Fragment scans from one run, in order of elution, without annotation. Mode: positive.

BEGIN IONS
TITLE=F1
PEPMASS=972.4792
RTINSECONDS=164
525.1771 2
581.2458 14
637.3065 100
638.3104 2
654.3312 26
972.4847 22
END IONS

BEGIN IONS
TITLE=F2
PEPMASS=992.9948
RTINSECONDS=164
354.3343 3
525.1877 2
581.2308 5
581.2518 17
637.3044 100
638.3056 2
654.3278 14
695.3586 73
696.3668 4
993.0056 10
END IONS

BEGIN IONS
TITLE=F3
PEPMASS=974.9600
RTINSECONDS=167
581.2346 12
637.3049 100
638.3103 6
639.3073 5
640.3138 5
654.3329 16
655.3374 3
656.3445 2
659.2875 80
974.9609 66
END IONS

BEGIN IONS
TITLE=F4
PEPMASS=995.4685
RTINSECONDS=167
359.2400 15
637.2949 27
638.3158 16
659.2830 100
660.3007 21
682.3579 22
683.3770 12
695.3428 25
695.3670 53
995.4670 70
END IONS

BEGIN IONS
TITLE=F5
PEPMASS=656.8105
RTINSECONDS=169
59.0627 10
526.1854 5
527.1836 8
581.2424 9
582.2459 10
583.2496 44
584.2625 3
637.3060 26
639.3096 100
640.3138 19
END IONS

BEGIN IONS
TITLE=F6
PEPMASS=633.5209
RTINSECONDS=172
59.0625 16
335.1979 1
353.2014 3
355.2175 2
371.2108 1
511.3335 1
615.4210 1
616.1808 1
616.5131 1
633.5204 100
END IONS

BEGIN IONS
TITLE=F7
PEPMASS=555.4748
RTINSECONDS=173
59.0623 38
223.0645 5
282.0543 8
355.0699 12
356.0742 20
371.1017 12
372.0997 24
520.1376 6
538.1559 6
555.4728 100
END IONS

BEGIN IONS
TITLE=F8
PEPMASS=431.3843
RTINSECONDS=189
116.9669 14
165.0966 8
175.1480 7
195.0363 66
209.1475 6
226.1726 12
228.1961 17
237.0844 98
244.1944 14
431.3850 100
END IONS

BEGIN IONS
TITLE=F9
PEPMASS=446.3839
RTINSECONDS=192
59.0625 36
263.2405 10
281.2523 25
299.2657 14
309.2090 33
349.2957 9
411.3836 12
429.3924 10
429.4144 9
446.3783 100
END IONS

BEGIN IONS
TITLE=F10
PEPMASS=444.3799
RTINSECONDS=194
59.0626 43
100.1124 15
309.2099 10
310.2144 30
323.2267 37
324.2289 100
328.2240 10
342.2376 22
384.2518 27
444.3816 66
END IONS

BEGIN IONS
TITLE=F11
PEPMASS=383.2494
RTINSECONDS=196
81.0698 2
253.1470 1
309.2098 2
323.2253 100
324.2237 2
341.2361 24
342.2414 2
383.2491 16
END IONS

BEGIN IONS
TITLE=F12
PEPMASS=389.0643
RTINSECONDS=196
116.9678 27
134.9787 5
152.9894 1
195.0356 100
310.9957 1
329.0091 2
329.2437 13
353.0565 1
371.0541 22
389.0639 7
END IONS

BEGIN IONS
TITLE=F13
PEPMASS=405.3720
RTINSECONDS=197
59.0620 9
81.0690 4
95.0901 3
109.1045 3
195.0375 13
209.1571 6
217.0134 5
323.2203 9
345.2103 12
405.3764 100
END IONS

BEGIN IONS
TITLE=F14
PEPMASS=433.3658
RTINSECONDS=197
89.0710 3
100.1135 3
195.0367 19
196.0418 2
279.1139 5
367.2781 7
373.2921 4
415.3500 10
416.2420 1
433.3612 100
END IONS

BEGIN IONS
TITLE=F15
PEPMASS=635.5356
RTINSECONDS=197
59.0628 12
329.2435 12
351.0647 2
355.2196 14
373.2367 2
517.2369 2
517.2577 3
575.3109 2
633.4320 2
635.5279 100
END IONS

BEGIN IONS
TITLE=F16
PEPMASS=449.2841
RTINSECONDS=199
104.9930 15
117.0141 3
137.0214 2
165.0340 3
195.0414 4
367.2809 100
389.2600 44
393.1484 4
431.3524 3
449.2866 32
END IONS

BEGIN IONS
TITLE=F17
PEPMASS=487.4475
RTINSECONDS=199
59.0623 80
307.2466 77
307.2601 65
367.2740 93
367.3015 47
385.2834 92
427.0207 66
427.2816 100
445.3390 64
446.2393 58
END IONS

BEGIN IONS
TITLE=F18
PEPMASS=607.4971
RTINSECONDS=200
59.0624 4
195.0368 5
219.1735 10
323.2258 100
341.2385 20
367.2873 4
413.2635 9
547.2589 9
549.3426 11
607.4988 100
END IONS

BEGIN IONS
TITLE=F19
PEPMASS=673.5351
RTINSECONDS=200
253.0919 3
315.2242 2
328.3173 2
329.2433 100
329.3267 2
367.2782 17
389.2615 5
613.4128 2
631.5285 2
673.5315 61
END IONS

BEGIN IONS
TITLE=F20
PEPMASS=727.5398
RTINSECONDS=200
309.2109 12
323.2267 20
341.2414 6
383.2473 7
443.2677 21
607.4979 28
667.5195 100
668.5037 2
685.5402 4
727.5433 13
END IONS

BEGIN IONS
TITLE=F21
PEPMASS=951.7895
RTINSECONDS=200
309.2059 3
323.2249 6
341.2313 2
607.4716 2
607.5026 14
667.5189 100
685.5110 3
891.7446 3
891.7758 12
951.7911 26
END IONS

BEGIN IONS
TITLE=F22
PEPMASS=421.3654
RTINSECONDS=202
71.0881 7
113.0005 16
169.0246 79
256.9640 6
257.0115 4
314.0081 6
326.0434 8
338.9634 4
386.2919 4
421.3620 100
END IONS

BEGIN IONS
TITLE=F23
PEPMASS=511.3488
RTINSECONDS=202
59.0619 22
59.0731 4
184.0696 3
195.0362 5
217.0107 6
390.9697 12
450.9985 6
493.3565 8
494.4236 3
511.3564 100
END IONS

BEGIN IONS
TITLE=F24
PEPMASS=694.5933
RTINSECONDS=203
349.1949 3
350.3030 46
367.2708 3
367.2910 5
579.5358 100
634.4412 6
634.5159 1
635.4651 3
692.2997 2
694.5961 13
END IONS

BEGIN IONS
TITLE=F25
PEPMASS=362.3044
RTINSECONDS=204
57.0719 3
71.0875 3
81.0701 2
85.1030 4
95.0859 5
109.1012 3
253.2528 22
271.2620 5
327.2891 100
345.3007 56
END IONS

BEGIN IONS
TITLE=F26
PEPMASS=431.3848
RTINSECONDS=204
116.9688 17
161.0392 6
193.1607 7
195.0358 68
211.1742 11
228.1997 8
237.0836 100
244.1917 19
244.2550 6
431.3836 89
END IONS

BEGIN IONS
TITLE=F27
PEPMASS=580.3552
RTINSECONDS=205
116.9686 6
134.9783 1
152.9911 1
195.0361 100
544.4803 4
545.4761 2
562.4888 2
580.3525 15
END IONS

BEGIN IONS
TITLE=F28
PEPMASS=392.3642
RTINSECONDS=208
59.0623 100
113.0589 5
149.0228 63
150.0262 28
167.0328 8
168.0378 4
271.9399 4
280.1605 4
333.2728 4
392.3619 52
END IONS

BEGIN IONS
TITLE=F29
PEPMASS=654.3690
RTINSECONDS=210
353.1874 6
525.2141 3
581.2762 15
637.3403 100
654.3679 15
END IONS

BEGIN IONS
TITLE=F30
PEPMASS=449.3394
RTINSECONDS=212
59.0625 100
116.9628 2
195.0325 6
219.2121 3
388.9729 4
431.2495 3
431.3268 10
449.3397 91
END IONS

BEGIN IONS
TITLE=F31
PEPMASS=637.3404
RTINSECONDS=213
59.0606 4
133.0847 4
165.0308 4
177.1117 2
353.1857 11
525.1824 3
581.2686 19
601.4106 4
628.9562 10
637.3362 100
END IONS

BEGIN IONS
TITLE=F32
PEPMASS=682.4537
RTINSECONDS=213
59.0631 13
353.1776 5
553.3476 4
583.4244 5
619.4233 7
619.4501 8
637.3242 18
637.3531 41
665.4827 11
682.4543 100
END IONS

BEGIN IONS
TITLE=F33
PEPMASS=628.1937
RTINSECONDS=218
223.0646 32
266.9973 11
281.0507 22
297.0814 11
341.0178 13
355.0699 98
371.1011 100
415.2536 13
445.1204 26
628.1917 63
END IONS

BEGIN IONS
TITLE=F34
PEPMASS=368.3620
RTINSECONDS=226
59.0624 100
149.0226 10
221.0833 7
307.9744 11
315.2706 4
333.2027 9
333.2736 8
351.2107 4
351.2470 11
368.3592 43
END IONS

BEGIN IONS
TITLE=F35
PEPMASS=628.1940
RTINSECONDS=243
223.0633 24
266.9992 15
281.0516 18
297.0812 8
341.0189 20
355.0708 92
371.1022 100
429.0877 14
445.1191 27
628.1936 61
END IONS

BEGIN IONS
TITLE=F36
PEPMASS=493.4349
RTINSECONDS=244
59.0638 44
251.0491 14
252.0511 15
308.1152 23
363.1696 14
364.1751 53
420.2271 20
420.2451 25
476.3044 85
493.4324 100
END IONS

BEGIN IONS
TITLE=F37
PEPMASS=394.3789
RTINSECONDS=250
59.0624 100
149.0225 33
150.0268 37
151.0283 34
152.0312 17
195.1225 38
232.9845 18
377.2605 16
377.3277 27
394.3747 50
END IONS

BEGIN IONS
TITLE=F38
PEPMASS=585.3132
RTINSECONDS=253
116.9674 9
133.0855 1
134.9790 2
152.9878 2
195.0359 100
372.2345 1
465.3655 2
567.4214 1
568.4446 1
585.3134 20
END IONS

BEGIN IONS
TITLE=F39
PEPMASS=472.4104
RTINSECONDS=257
59.0629 41
352.2650 15
370.2702 9
391.3846 13
409.3929 6
412.2879 6
413.2722 34
437.2926 5
455.2583 8
472.4118 100
END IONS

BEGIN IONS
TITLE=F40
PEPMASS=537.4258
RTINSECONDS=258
59.0626 21
195.0353 18
281.0533 5
282.0465 5
445.3679 6
477.1914 6
477.3201 7
477.3410 7
520.2230 4
537.4276 100
END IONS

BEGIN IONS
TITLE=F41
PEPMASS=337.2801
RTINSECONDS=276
59.0590 14
59.0659 7
116.9714 2
172.0567 3
201.0486 36
277.0101 8
277.0327 21
279.0922 100
295.0374 4
END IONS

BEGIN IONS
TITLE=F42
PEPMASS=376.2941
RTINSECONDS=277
71.0834 3
95.0840 2
256.9609 7
267.2598 7
313.2207 3
315.9952 2
341.3056 27
359.3012 5
374.2721 9
376.2936 100
END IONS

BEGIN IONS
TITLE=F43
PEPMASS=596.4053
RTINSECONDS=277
259.0655 100
338.3554 6
402.1918 6
525.4548 11
534.2725 25
543.4795 10
552.2964 6
561.4913 42
579.4962 31
596.4083 26
END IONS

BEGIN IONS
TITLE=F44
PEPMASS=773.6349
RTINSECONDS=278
184.0740 10
376.2930 8
419.3139 6
436.3106 100
436.4059 3
454.3152 2
475.2561 2
711.4492 2
755.5980 1
773.6414 85
END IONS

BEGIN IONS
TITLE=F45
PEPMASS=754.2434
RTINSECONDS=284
59.0623 5
321.3183 1
338.3397 2
417.1583 16
613.1044 1
671.1769 5
698.1813 11
727.2251 2
751.8456 1
754.2404 100
END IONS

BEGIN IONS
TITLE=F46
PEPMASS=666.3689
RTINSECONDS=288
223.0517 1
271.2049 1
279.1148 2
335.1785 2
433.1538 2
453.1231 3
509.1840 12
565.2480 8
621.3104 98
666.3678 100
END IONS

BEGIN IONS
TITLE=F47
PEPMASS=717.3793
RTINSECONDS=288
97.0770 35
184.0733 27
509.1765 3
541.4339 3
621.3062 6
621.3298 9
699.2350 3
699.5448 2
699.5687 11
717.3816 100
END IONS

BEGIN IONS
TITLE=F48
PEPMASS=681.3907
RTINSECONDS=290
59.0628 8
223.0518 2
271.2065 3
279.1147 3
335.1783 4
453.1238 5
509.1860 24
565.2490 20
621.3129 100
622.3166 6
END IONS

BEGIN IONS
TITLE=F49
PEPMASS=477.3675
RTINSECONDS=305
59.0621 100
195.0394 5
279.1165 6
335.1891 6
361.1011 7
417.1604 39
427.3542 10
460.2668 4
475.8616 6
477.3653 99
END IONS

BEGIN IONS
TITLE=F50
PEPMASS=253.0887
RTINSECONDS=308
59.0625 42
88.9372 2
114.9520 2
116.9680 65
134.9782 6
152.9880 3
195.0362 100
253.0896 11
END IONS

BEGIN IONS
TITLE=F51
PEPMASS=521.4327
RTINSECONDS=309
59.0621 27
116.9704 3
184.0781 2
195.0361 14
445.3704 3
503.3291 2
503.4066 7
504.3209 15
519.5126 2
521.4312 100
END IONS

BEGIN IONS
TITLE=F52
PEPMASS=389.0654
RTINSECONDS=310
116.9682 24
134.9780 5
152.9892 2
195.0357 100
329.0116 2
345.0163 1
371.0536 20
372.2368 2
389.0665 8
END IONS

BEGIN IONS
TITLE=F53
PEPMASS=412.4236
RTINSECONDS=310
59.0622 100
217.0212 25
218.0214 43
232.9850 57
250.9945 40
285.2982 17
292.9962 35
293.0096 28
352.0493 87
367.3648 46
END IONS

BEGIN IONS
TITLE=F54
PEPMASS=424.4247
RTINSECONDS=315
59.0629 89
89.0617 24
133.0874 23
149.0265 19
153.0091 19
177.1161 47
239.1488 95
407.3347 52
407.3476 16
424.4283 100
END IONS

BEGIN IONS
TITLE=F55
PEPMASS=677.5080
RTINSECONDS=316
124.9988 2
184.0736 100
185.0770 32
186.0778 15
659.5390 3
END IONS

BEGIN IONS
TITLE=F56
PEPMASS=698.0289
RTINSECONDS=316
146.9789 2
474.4819 3
492.4707 3
493.4814 1
514.4601 74
515.4626 21
638.4514 100
639.4550 26
696.3265 1
698.0266 12
END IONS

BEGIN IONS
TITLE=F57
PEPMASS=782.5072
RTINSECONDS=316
184.0737 22
514.4604 14
617.4084 5
638.4524 33
697.5228 100
720.4996 5
723.4752 5
723.5110 2
765.4783 2
782.5043 74
END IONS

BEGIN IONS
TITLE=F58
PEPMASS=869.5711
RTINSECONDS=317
184.0726 21
575.4995 7
675.5440 100
675.6141 1
869.5797 31
END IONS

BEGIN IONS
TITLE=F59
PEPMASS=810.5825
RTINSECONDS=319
184.0730 24
616.1754 10
623.4957 1
624.5015 7
697.5255 2
750.4730 9
752.5230 100
774.5132 3
792.5879 7
793.5252 3
END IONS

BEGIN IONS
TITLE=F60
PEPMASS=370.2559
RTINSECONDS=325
104.1080 2
136.9321 3
162.9457 23
180.9615 4
222.0163 6
262.2524 15
353.3153 3
353.3387 3
361.2530 33
370.2577 100
END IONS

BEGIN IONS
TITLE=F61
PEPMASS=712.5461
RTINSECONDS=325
184.0727 37
540.4442 2
540.4699 26
664.4720 33
665.4773 3
683.5578 4
700.4832 2
701.4834 2
701.5590 100
702.5687 3
END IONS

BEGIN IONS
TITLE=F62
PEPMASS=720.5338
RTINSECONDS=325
184.0755 5
280.2617 2
461.7870 2
500.4636 2
500.4838 9
518.4904 10
621.3470 18
680.4039 2
691.0013 6
720.5351 100
END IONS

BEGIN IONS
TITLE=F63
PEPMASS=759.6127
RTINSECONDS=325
184.0737 29
683.5502 1
701.5598 100
END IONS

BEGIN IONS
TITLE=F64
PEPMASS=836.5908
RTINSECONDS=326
184.0736 10
776.4814 3
778.5377 100
836.5920 24
END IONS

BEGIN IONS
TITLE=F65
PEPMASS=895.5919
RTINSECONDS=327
184.0734 16
601.5121 1
683.5505 1
701.5563 100
723.5470 2
895.5895 23
END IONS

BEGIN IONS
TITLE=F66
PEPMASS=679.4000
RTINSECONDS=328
59.0621 18
125.0003 2
184.0729 100
185.0760 19
186.0777 2
340.3560 6
621.3484 11
677.2142 2
END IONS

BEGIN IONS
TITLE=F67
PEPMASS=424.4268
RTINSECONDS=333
59.0626 100
149.0237 7
239.1490 13
364.1880 12
364.2661 11
389.2243 7
394.2776 2
407.3356 6
407.3640 3
424.4287 52
END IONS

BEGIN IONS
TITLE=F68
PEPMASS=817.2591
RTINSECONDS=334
59.0622 9
184.0745 3
219.1723 4
564.3489 1
723.5547 2
758.4413 1
759.5742 2
804.5356 2
814.5853 1
817.2570 100
END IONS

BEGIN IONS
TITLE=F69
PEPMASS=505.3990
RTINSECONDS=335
59.0623 100
117.0391 2
177.0930 1
445.3676 2
447.3967 3
470.3769 6
505.3976 79
END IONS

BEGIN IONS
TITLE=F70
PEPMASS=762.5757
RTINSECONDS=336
184.0731 17
311.3155 2
621.4935 2
703.4227 2
704.5233 100
723.5396 2
724.5417 3
727.5433 1
745.5637 1
762.5652 50
END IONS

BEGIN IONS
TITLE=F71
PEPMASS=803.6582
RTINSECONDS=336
184.0720 32
185.0767 3
598.4903 7
619.4816 4
620.4700 16
743.4739 5
744.4617 18
744.4916 4
778.5497 4
803.6589 100
END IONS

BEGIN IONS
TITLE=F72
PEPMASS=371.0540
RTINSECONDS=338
59.0619 13
116.9681 33
195.0363 79
232.9750 5
268.2639 5
268.9520 9
310.9908 13
329.0145 25
353.0453 4
371.0568 100
END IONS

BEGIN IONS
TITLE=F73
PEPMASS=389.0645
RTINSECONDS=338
116.9677 25
134.9783 3
152.9890 1
195.0358 100
329.0072 2
371.0550 24
389.0675 8
END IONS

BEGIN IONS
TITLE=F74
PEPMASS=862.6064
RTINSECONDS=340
184.0732 13
777.5219 4
804.4175 1
804.5520 100
845.5365 1
862.6101 18
END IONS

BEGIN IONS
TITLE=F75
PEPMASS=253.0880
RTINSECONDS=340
59.0629 42
88.9368 2
114.9527 3
116.9684 63
134.9788 5
152.9895 2
195.0364 100
253.0904 11
END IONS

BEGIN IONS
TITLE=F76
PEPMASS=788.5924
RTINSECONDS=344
184.0734 15
730.5369 100
788.5903 17
END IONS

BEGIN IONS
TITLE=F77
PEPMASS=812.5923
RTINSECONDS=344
184.0734 13
627.5335 2
754.5370 100
812.5892 25
END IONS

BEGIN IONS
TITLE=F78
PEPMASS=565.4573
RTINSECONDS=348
59.0626 13
116.9664 4
195.0364 30
310.9981 7
329.0068 14
353.0415 5
371.0553 100
429.3730 11
489.3928 28
565.4591 28
END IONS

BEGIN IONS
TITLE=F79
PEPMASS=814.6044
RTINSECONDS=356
184.0736 15
628.5361 1
629.5413 7
756.5524 100
780.5529 1
814.6038 21
END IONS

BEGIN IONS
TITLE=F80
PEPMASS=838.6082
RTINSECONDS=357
184.0734 13
780.5512 100
838.6047 13
END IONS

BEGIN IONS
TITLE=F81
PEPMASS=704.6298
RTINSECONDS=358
86.0977 4
125.0002 7
166.0624 1
184.0734 100
184.9625 2
185.0762 47
503.5027 1
627.4936 1
686.5674 15
702.3190 8
END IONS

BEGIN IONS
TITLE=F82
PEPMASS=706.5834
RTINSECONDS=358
125.0005 1
184.0736 35
185.0766 16
186.0780 12
187.0816 2
688.5761 2
706.5837 100
END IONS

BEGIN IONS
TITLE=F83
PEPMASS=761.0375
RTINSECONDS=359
184.0729 19
185.0784 2
478.3342 6
524.3098 4
597.4913 2
632.9227 2
652.4193 2
682.4520 3
703.5754 52
761.0405 100
END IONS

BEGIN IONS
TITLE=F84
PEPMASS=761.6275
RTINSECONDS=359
184.0732 26
685.5626 1
703.5744 100
END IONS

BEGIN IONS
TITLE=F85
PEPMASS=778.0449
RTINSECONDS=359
146.9821 3
184.0735 66
185.0761 7
573.4839 3
595.4710 14
719.4619 17
756.5526 75
757.5547 100
758.5580 47
778.0479 3
END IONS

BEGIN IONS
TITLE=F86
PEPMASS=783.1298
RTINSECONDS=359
86.0968 1
124.9990 4
184.0732 100
185.0763 23
186.0776 10
768.5564 7
780.5513 6
781.0524 1
END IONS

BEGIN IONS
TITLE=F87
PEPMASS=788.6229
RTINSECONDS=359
124.9989 1
184.0734 31
603.5341 13
647.5035 16
730.5363 14
770.6152 1
780.5527 47
788.6248 100
END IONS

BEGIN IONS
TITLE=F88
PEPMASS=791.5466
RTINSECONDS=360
184.0736 36
619.4687 14
743.4600 9
757.5596 4
779.5406 4
780.5543 100
781.5580 14
782.5651 17
783.5700 18
784.5688 8
END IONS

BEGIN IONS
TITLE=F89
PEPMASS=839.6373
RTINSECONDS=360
184.0734 11
185.0763 2
780.5530 9
781.5566 100
END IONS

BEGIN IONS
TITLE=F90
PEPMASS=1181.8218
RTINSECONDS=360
184.0737 8
703.5732 8
768.5524 22
769.5563 6
780.5507 100
781.5546 44
802.5366 71
803.5400 40
804.5523 5
1181.8248 38
END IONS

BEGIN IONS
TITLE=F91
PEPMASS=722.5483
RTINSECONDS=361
184.0738 5
386.2795 2
387.2761 1
462.8012 1
502.4961 4
520.5049 6
581.4971 7
693.0112 5
693.5155 2
722.5497 100
END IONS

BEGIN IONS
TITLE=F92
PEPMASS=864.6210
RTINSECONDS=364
184.0735 12
806.5685 100
864.6193 18
END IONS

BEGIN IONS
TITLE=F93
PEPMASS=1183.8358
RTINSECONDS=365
778.5298 9
780.5497 13
781.5521 9
782.5750 12
783.5692 7
804.5481 23
805.5496 10
806.5615 22
807.5716 13
1183.8197 100
END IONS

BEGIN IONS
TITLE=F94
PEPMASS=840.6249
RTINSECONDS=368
184.0732 12
781.5580 2
782.5682 100
840.6173 20
END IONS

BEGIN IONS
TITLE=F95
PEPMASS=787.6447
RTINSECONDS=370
184.0736 35
185.0770 3
623.5203 2
646.4838 2
668.4888 1
727.5704 3
727.5948 2
728.4689 3
729.5895 100
744.4550 1
END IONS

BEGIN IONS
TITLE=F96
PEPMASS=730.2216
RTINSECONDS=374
86.0971 1
125.0001 2
184.0734 100
185.0763 11
712.5847 2
728.2625 1
END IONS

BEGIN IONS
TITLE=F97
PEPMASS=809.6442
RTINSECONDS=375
124.9998 3
184.0735 100
185.0766 42
186.0779 25
187.0810 3
794.5697 3
795.5715 2
806.5677 3
806.9763 8
807.5725 4
END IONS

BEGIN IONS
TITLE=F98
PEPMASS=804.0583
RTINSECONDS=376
124.9993 1
184.0730 52
185.0766 7
186.0758 1
621.4817 10
745.4729 10
782.5696 72
783.5722 100
784.5734 48
785.5737 1
END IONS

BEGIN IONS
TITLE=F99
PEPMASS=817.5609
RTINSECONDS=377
184.0727 23
185.0761 3
758.5684 9
759.5709 100
782.5756 3
783.5745 7
784.5763 5
806.5696 10
807.5689 3
809.5793 3
END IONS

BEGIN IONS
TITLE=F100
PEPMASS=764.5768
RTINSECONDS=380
184.0729 2
313.2721 1
354.2794 1
579.5334 11
623.5013 100
END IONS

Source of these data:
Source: Homo sapiens
Clinical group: bipolar disorder (type I)
Method: positive mode QTOF
Material: fasted plasma
Project: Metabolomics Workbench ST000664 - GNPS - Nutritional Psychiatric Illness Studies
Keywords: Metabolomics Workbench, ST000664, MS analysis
